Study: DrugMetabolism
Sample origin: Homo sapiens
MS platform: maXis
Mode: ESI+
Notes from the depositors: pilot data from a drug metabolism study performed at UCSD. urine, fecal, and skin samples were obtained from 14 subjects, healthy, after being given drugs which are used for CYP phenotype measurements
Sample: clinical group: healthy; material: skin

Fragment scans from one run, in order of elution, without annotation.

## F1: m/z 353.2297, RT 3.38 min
mzs = [125.094,126.057,154.097,180.036,181.096,199.042,207.137,209.075,209.114,212.996,224.080,230.104,232.072,234.108,241.110,255.040,263.160,266.120,267.093,273.155,276.232,277.133,281.145,284.070,294.249,297.136,306.171,311.056,315.194,317.241,334.210,335.182,336.081,351.172,351.209,353.231]
intensities = [24,21,21,18,19,18,33,21,28,21,44,26,19,24,26,25,18,18,20,21,19,18,26,21,27,18,21,31,19,26,18,53,18,27,126,999]

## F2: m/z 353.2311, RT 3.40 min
mzs = [97.060,101.047,105.031,112.964,123.038,143.106,153.081,168.026,168.108,168.145,170.080,182.074,195.093,201.041,201.091,217.072,220.140,229.065,233.131,237.105,244.042,249.080,253.146,259.220,263.080,276.024,276.162,291.200,292.146,317.182,325.122,329.118,333.229,336.215,351.207,353.230]
intensities = [31,35,34,26,29,45,58,33,31,26,50,31,30,26,30,34,44,31,30,28,30,30,33,35,33,40,31,30,29,34,28,38,36,31,171,999]

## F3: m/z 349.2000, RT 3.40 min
mzs = [93.065,99.039,99.071,133.065,135.070,137.094,140.116,150.073,171.978,190.112,192.047,207.121,211.131,219.130,222.059,223.093,225.069,231.062,234.062,237.111,240.150,271.087,283.209,284.056,293.211,295.230,299.091,303.200,304.035,313.185,319.185,327.102,332.198,347.151,347.189,349.200]
intensities = [29,18,14,20,16,23,18,14,14,14,20,14,14,14,14,15,21,14,20,18,18,29,14,64,21,33,16,15,19,21,15,16,24,58,71,999]

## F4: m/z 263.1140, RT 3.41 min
mzs = [105.032,184.081,253.101,261.110,263.115]
intensities = [25,25,25,999,338]

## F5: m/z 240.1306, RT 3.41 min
mzs = [105.030,117.088,123.042,163.073,164.077]
intensities = [207,68,28,999,144]

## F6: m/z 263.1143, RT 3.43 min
mzs = [123.078,125.096,171.014,173.069,175.078,213.009,223.093,228.080,261.108,263.116]
intensities = [26,20,24,29,24,22,20,26,999,246]

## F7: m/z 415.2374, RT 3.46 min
mzs = [121.067,125.095,127.070,149.057,167.072,171.106,189.087,189.107,190.115,192.078,193.085,203.132,204.097,207.100,224.099,227.126,229.003,233.074,259.036,260.227,261.101,263.128,263.175,279.120,288.187,304.105,339.264,357.171,358.119,361.238,367.167,379.217,379.244,381.219,400.241,415.235]
intensities = [108,157,80,120,71,129,83,145,126,101,71,111,108,80,77,157,68,89,74,101,74,71,117,77,83,184,86,92,74,132,83,77,151,101,74,999]

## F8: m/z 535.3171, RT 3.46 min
mzs = [80.051,124.077,133.083,134.087,137.066,138.033,142.089,146.093,166.070,177.110,199.119,221.145,233.116,248.139,249.113,253.804,277.002,279.052,291.081,319.696,321.158,347.191,353.098,375.369,379.686,390.215,440.161,473.209,475.230,477.244,516.384,519.256,520.290,533.279,533.309,535.323]
intensities = [113,248,247,142,69,60,82,90,71,298,91,66,71,64,69,64,75,60,58,62,64,73,66,77,64,73,62,71,66,80,66,62,60,323,444,999]

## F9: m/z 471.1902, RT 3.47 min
mzs = [97.059,99.076,135.078,149.092,155.071,193.114,196.071,209.054,213.105,215.139,227.059,227.124,229.129,245.070,249.181,255.055,255.084,259.053,259.095,261.107,263.079,264.093,279.121,301.093,315.074,329.166,343.269,347.089,374.105,435.223,454.248,468.256,468.308,469.200,469.278,471.195]
intensities = [43,49,49,41,44,44,43,56,54,52,100,169,46,198,49,44,46,44,77,74,77,46,64,106,57,49,51,43,43,82,44,65,61,95,70,999]

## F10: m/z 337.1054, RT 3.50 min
mzs = [85.022,109.060,113.132,137.092,165.010,165.080,166.893,170.117,181.119,186.156,195.131,211.082,217.109,224.161,234.112,240.046,241.154,243.052,245.166,253.013,261.036,265.070,265.136,269.074,273.924,279.163,280.162,282.035,292.097,293.135,308.894,313.059,317.145,335.173,335.222,337.106]
intensities = [16,20,23,17,17,17,15,25,17,19,17,44,21,20,20,20,20,15,25,23,22,15,20,16,19,19,17,17,21,17,20,23,40,57,82,999]

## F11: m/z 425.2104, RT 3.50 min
mzs = [126.095,141.093,150.103,163.078,169.084,173.091,179.144,183.100,189.076,193.081,193.159,219.126,223.125,225.102,225.122,233.146,235.002,256.077,267.154,273.117,281.104,289.158,291.134,293.200,296.191,326.176,331.200,338.198,343.887,365.156,382.192,403.069,405.258,407.058,423.237,425.215]
intensities = [79,76,95,76,84,126,73,115,90,73,101,87,81,81,73,73,79,81,81,107,93,73,84,90,84,115,98,81,73,87,76,104,84,118,163,999]

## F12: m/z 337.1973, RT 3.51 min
mzs = [125.054,127.112,133.059,155.104,161.095,165.062,169.089,173.092,181.122,193.084,199.026,201.108,203.143,219.095,221.116,224.125,229.143,235.029,245.046,259.134,267.154,280.048,291.093,292.227,293.068,293.223,297.043,298.158,303.196,317.073,321.213,331.213,335.117,335.179,335.217,337.197]
intensities = [31,43,38,41,40,38,43,38,58,52,41,49,43,49,43,79,32,32,34,34,36,38,32,34,54,38,56,52,43,41,105,36,43,222,326,999]

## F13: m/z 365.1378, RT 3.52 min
mzs = [85.034,121.094,128.108,141.051,148.086,153.118,173.968,175.085,179.066,181.080,183.104,191.103,200.142,210.972,212.988,223.102,233.154,249.126,251.123,259.129,264.087,272.103,273.160,277.083,279.024,293.092,303.135,305.176,309.102,317.183,339.894,347.239,362.191,363.212,363.249,365.135]
intensities = [45,61,49,45,49,47,53,53,61,45,61,63,44,55,61,53,51,44,45,40,74,51,63,51,42,42,45,74,42,44,53,59,44,252,68,999]

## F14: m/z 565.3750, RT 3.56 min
mzs = [102.064,123.039,139.112,163.111,164.994,227.128,237.087,251.044,267.141,282.142,283.152,289.183,307.137,337.099,347.789,349.162,363.212,364.260,365.192,369.229,380.082,404.265,409.256,417.221,439.254,446.857,447.270,531.339,534.626,545.370,548.383,560.341,562.337,563.188,563.353,565.367]
intensities = [58,64,54,77,91,64,58,72,54,58,56,62,60,97,64,60,64,66,101,56,72,70,60,66,56,62,101,62,68,64,58,89,147,62,999,898]

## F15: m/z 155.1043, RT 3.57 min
mzs = [81.029,83.043,87.074,93.063,95.083,97.096,99.040,107.076,109.097,110.102,113.962,132.984,137.095,138.097,155.105]
intensities = [129,65,52,52,52,56,67,67,999,146,86,84,330,45,140]

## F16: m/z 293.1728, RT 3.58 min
mzs = [93.065,123.036,123.053,127.116,131.102,133.083,135.085,161.053,163.076,164.067,167.066,175.104,177.069,179.105,183.096,191.102,195.175,203.072,204.991,207.106,218.134,223.080,225.103,231.213,235.130,246.049,248.196,251.201,254.058,260.122,273.183,275.155,275.198,282.162,291.122,293.172]
intensities = [171,171,89,168,73,102,115,89,96,86,96,76,96,109,221,162,86,92,96,82,86,73,89,99,214,82,82,73,89,82,96,92,109,96,92,999]

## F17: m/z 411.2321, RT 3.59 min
mzs = [121.097,135.116,143.063,147.116,150.132,153.088,155.106,185.077,206.186,211.108,211.151,220.980,225.116,229.012,233.150,251.850,257.119,275.020,276.962,286.186,295.904,305.207,313.090,332.137,342.154,343.037,347.157,362.417,364.273,370.154,389.069,393.191,395.243,396.249,409.251,411.235]
intensities = [62,76,60,57,73,73,71,71,62,71,81,81,166,87,62,79,71,81,87,79,60,60,76,71,65,62,62,65,68,79,68,87,62,76,130,999]

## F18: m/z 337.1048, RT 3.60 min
mzs = [107.087,137.096,139.109,155.959,165.124,189.090,193.088,203.139,211.160,215.069,217.080,222.081,233.025,243.055,253.017,261.208,262.055,263.080,264.117,265.102,266.098,286.105,289.703,291.159,295.093,301.135,312.718,312.979,317.001,318.210,319.222,321.173,326.684,335.182,337.105]
intensities = [12,19,10,9,9,10,10,10,11,13,11,12,11,10,16,12,14,15,12,12,11,19,10,9,10,15,9,11,9,10,13,15,12,186,999]

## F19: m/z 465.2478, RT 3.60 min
mzs = [123.039,165.083,205.020,219.025,222.066,225.152,233.159,237.061,243.072,245.138,249.073,263.127,275.098,279.149,283.081,299.189,307.131,319.141,345.125,348.227,349.177,350.143,353.098,363.188,369.162,379.039,397.146,408.949,410.142,419.161,420.980,427.199,430.144,449.246,463.266,465.247]
intensities = [110,113,96,70,68,70,73,68,93,79,70,138,79,93,73,73,82,93,70,96,93,82,70,73,93,79,87,87,84,96,104,98,82,96,293,999]

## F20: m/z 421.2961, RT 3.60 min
mzs = [140.066,149.006,163.146,181.079,183.091,194.052,199.167,202.999,206.999,229.036,240.231,241.234,243.182,245.040,250.172,262.137,299.042,302.138,312.198,319.227,347.052,349.193,360.229,363.211,367.171,371.189,381.060,383.148,388.029,398.003,401.701,402.162,403.297,419.242,419.279,421.292]
intensities = [94,69,92,64,83,80,67,75,78,75,89,103,69,78,83,67,67,67,64,67,69,83,64,97,97,89,67,64,89,72,64,92,114,821,999,758]

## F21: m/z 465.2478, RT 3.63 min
mzs = [83.077,85.058,114.089,123.044,170.077,193.130,202.136,225.111,233.152,233.191,237.993,249.105,257.111,261.200,263.056,267.157,269.173,285.228,293.218,294.208,319.151,359.141,362.191,372.161,408.121,415.242,416.133,445.335,449.247,456.133,462.223,462.256,463.258,463.308,463.437,465.247]
intensities = [47,43,59,111,47,57,41,105,44,47,43,47,47,46,76,47,47,41,41,43,43,41,46,54,46,51,41,57,41,44,68,47,212,47,46,999]

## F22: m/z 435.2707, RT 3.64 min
mzs = [128.062,137.087,177.109,182.090,193.170,205.084,209.112,211.075,211.138,215.147,219.181,229.147,246.087,249.108,252.194,275.163,291.154,319.186,322.174,327.697,330.998,340.127,353.184,369.050,371.295,372.672,377.226,399.225,401.247,403.762,406.226,413.157,425.242,432.241,433.252,435.271]
intensities = [23,16,20,16,19,16,20,16,20,25,18,16,17,19,20,18,17,26,19,25,16,17,19,20,17,18,20,24,16,16,18,18,18,22,291,999]

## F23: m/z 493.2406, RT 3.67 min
mzs = [88.070,107.079,125.041,128.073,149.090,166.082,173.131,189.121,207.113,213.157,233.069,240.143,245.104,249.110,250.193,276.132,282.946,296.900,300.920,305.155,318.113,325.166,337.688,354.231,378.128,383.187,405.141,437.337,440.089,461.197,483.757,490.336,491.219,491.259,491.299,493.244]
intensities = [43,50,54,50,68,61,82,47,47,50,54,50,56,202,47,47,49,64,54,49,49,45,59,47,43,47,47,43,43,50,50,102,43,224,134,999]

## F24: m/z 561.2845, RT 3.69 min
mzs = [83.042,144.079,145.112,149.055,181.086,193.086,200.881,203.132,227.131,248.785,253.182,254.112,261.005,275.131,307.172,321.142,321.187,328.234,337.116,353.106,355.186,373.184,401.229,411.699,447.273,450.291,463.939,493.928,501.264,505.309,514.923,525.249,537.229,558.299,559.268,559.323]
intensities = [296,461,351,373,373,329,395,318,439,307,428,428,384,340,439,340,307,340,307,703,395,461,417,307,505,439,318,417,472,329,351,351,351,340,373,999]

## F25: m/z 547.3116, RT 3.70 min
mzs = [125.095,143.103,157.083,183.133,213.108,217.140,227.146,231.091,246.009,279.113,279.163,293.177,331.156,335.182,337.109,338.105,355.175,355.216,359.209,369.232,373.229,387.114,387.190,401.218,493.314,509.262,511.307,511.344,523.107,529.296,530.303,531.321,544.306,544.337,545.311,545.347]
intensities = [171,220,245,159,179,220,147,155,159,130,151,208,130,310,408,175,130,261,261,163,322,135,245,236,188,155,245,151,147,502,200,192,151,151,599,999]

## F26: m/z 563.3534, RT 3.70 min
mzs = [101.052,127.063,127.105,157.083,161.136,165.054,165.132,228.129,240.112,251.132,261.111,267.202,279.160,292.224,293.133,293.164,297.132,299.096,329.682,337.161,351.273,363.214,390.049,395.386,419.236,423.514,435.189,446.367,447.253,454.230,464.217,514.189,543.343,549.330,561.341,563.353]
intensities = [46,53,85,46,66,48,65,46,56,53,54,54,75,46,54,68,48,49,54,73,61,70,54,51,110,63,49,59,99,48,49,63,48,53,636,999]

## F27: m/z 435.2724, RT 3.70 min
mzs = [81.066,107.081,139.038,139.073,153.126,155.034,163.074,175.147,199.103,207.139,209.047,221.142,259.154,261.186,268.320,276.127,277.133,285.081,289.127,293.130,308.047,334.208,340.078,348.712,355.192,361.179,367.075,371.074,373.287,377.251,390.182,415.239,416.259,433.254,433.305,435.273]
intensities = [25,36,24,29,22,31,26,21,25,24,23,32,22,26,21,21,21,36,21,32,21,37,27,25,25,26,21,25,24,42,22,22,27,310,81,999]

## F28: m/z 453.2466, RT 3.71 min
mzs = [120.066,125.100,133.095,151.073,154.120,184.059,194.950,203.035,213.119,219.112,223.117,224.101,229.159,245.140,282.123,293.102,307.145,312.114,319.693,328.813,329.261,335.180,335.241,368.200,373.994,407.012,412.272,430.016,433.292,437.252,439.306,445.703,451.165,451.228,451.267,453.248]
intensities = [58,68,62,52,46,60,81,46,46,66,54,52,52,116,70,60,54,48,64,54,62,89,62,52,48,56,48,50,48,52,62,46,62,356,402,999]

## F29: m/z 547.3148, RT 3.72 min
mzs = [159.019,209.053,212.101,225.073,227.128,238.137,245.136,245.183,246.098,251.123,315.160,331.120,333.135,337.102,338.104,341.196,347.100,353.653,359.211,369.223,383.081,384.193,387.233,394.265,415.233,425.039,433.221,511.293,512.284,519.295,528.138,529.308,544.283,545.297,545.343,547.322]
intensities = [220,214,276,220,358,282,489,214,214,434,262,234,214,806,310,461,214,241,289,255,289,227,455,227,262,269,241,599,241,379,220,276,248,771,778,999]

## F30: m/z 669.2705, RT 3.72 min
mzs = [177.117,201.990,203.061,227.143,287.142,327.178,336.167,337.103,339.108,345.156,353.101,354.100,354.189,397.211,405.986,407.238,415.059,427.701,472.709,487.172,504.536,549.248,555.998,564.329,606.307,609.251,614.138,621.171,643.083,651.368,666.367,666.447,667.327,667.363,667.410,669.272]
intensities = [131,93,99,131,76,99,91,660,79,85,558,149,88,155,76,96,102,79,108,96,76,123,93,88,96,371,96,93,82,91,120,91,158,222,99,999]

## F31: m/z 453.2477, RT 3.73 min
mzs = [81.051,109.020,139.886,151.066,174.992,183.067,215.079,219.134,225.018,241.020,245.037,245.073,247.088,250.149,257.075,267.030,269.080,271.121,277.201,280.166,285.156,299.176,305.999,323.182,335.208,337.182,351.194,351.225,360.112,368.162,435.160,437.255,442.215,451.218,451.267,453.245]
intensities = [60,68,60,46,54,46,52,46,48,56,68,50,48,105,56,77,52,46,58,58,48,48,46,50,54,54,46,54,58,77,56,52,68,130,577,999]

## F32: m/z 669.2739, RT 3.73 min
mzs = [155.067,171.135,177.054,189.125,211.099,227.153,267.161,277.152,287.160,321.178,336.367,337.105,338.106,353.097,353.230,354.104,380.158,413.094,427.205,429.190,459.190,466.243,473.160,517.714,519.070,531.288,534.317,535.574,549.232,557.761,597.274,599.824,609.251,610.263,667.342,669.270]
intensities = [59,74,82,74,59,76,61,63,69,63,65,215,168,271,76,162,72,59,80,61,61,61,57,61,69,69,67,63,202,61,95,61,183,80,334,999]

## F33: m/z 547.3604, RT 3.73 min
mzs = [133.082,135.081,149.059,185.082,211.129,231.120,233.077,245.140,271.056,284.131,285.153,287.166,294.216,325.158,331.154,333.160,337.109,337.209,349.200,352.320,371.242,376.159,377.195,387.164,387.199,406.729,427.244,444.240,505.123,528.288,529.289,543.262,544.302,545.263,545.354,547.362]
intensities = [82,76,141,99,82,79,79,110,104,79,82,96,82,96,130,82,398,99,99,79,99,96,209,96,133,82,102,113,124,93,161,110,93,113,531,999]

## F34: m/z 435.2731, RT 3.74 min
mzs = [99.049,157.085,163.111,166.985,167.109,168.059,171.084,189.088,214.076,215.062,217.101,235.028,243.135,250.176,252.106,261.141,299.081,308.133,311.882,317.177,336.090,346.139,365.147,367.004,389.096,397.144,411.749,411.985,413.846,417.228,417.268,418.264,418.423,433.199,433.258,435.271]
intensities = [13,13,15,14,21,16,16,16,15,18,24,18,15,19,14,18,17,21,14,18,15,15,19,15,17,34,14,14,14,18,38,15,16,13,237,999]

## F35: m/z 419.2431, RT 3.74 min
mzs = [123.078,139.071,139.893,167.110,179.105,183.104,184.074,198.890,227.126,229.138,234.123,237.147,245.138,247.132,279.057,285.165,287.126,291.133,303.158,308.121,320.085,325.002,334.049,335.156,340.123,345.984,347.140,350.982,355.048,359.150,371.237,384.197,401.279,417.186,417.256,419.245]
intensities = [34,52,55,53,37,39,35,45,47,90,61,37,90,32,37,39,64,61,63,52,34,45,35,50,37,52,34,39,42,42,45,34,42,185,110,999]

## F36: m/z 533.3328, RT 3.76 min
mzs = [169.115,184.071,189.128,203.128,221.140,245.135,272.149,291.197,309.168,317.074,335.183,345.228,355.219,373.229,375.166,385.700,387.238,389.250,393.219,417.261,419.240,435.402,447.679,477.283,490.667,503.269,514.245,514.307,515.313,517.303,530.272,530.617,530.962,531.267,531.341,531.408]
intensities = [467,441,467,402,532,389,415,441,623,389,532,506,467,856,506,558,870,415,493,402,493,532,532,597,467,454,441,506,506,402,532,636,506,727,999,415]

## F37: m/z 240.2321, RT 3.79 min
mzs = [82.069,105.030,111.113,141.049,141.963,151.072,152.055,158.187,163.074,169.954,182.081,182.111,183.173,191.176,196.107,207.135,210.065,212.199,216.999,227.107,229.957,240.231]
intensities = [45,30,38,30,48,30,51,24,151,40,34,23,38,30,33,44,30,41,23,30,33,999]

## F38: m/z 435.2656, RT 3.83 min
mzs = [125.056,126.040,135.076,163.112,167.109,184.119,190.097,193.081,209.065,218.091,225.038,232.961,233.137,247.086,289.218,300.151,308.231,309.144,319.191,323.201,346.115,363.221,370.125,371.305,375.099,375.219,377.121,389.193,393.207,398.203,398.260,400.218,417.392,433.221,433.253,433.337]
intensities = [103,97,79,71,68,76,82,97,112,88,71,88,76,109,82,76,91,73,120,71,79,79,91,73,85,79,109,73,76,73,109,76,103,235,999,135]

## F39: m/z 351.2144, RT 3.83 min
mzs = [85.095,119.084,122.057,137.060,147.079,153.084,154.936,177.004,183.134,189.951,191.094,195.102,197.048,197.113,204.063,205.151,208.132,215.106,225.021,228.123,232.086,259.192,264.140,265.167,267.066,271.178,283.023,283.165,293.172,295.157,296.208,303.867,304.190,334.039,349.199,351.214]
intensities = [57,57,57,54,68,68,73,95,73,54,76,65,65,71,95,82,63,73,71,68,63,54,82,93,57,68,65,68,84,71,65,76,87,54,310,999]

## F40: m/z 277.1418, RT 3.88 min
mzs = [107.080,111.113,131.078,135.075,139.108,146.085,149.126,150.065,151.109,172.929,186.076,192.118,195.136,201.109,209.151,221.121,222.073,226.124,227.073,227.265,233.229,235.141,236.040,240.223,241.187,243.175,245.023,249.037,253.004,255.150,257.022,261.224,266.164,274.079,275.282,277.142]
intensities = [60,60,72,72,75,63,69,78,69,58,81,60,95,98,63,66,78,58,66,66,78,81,58,63,75,58,86,83,60,63,72,58,63,92,81,999]
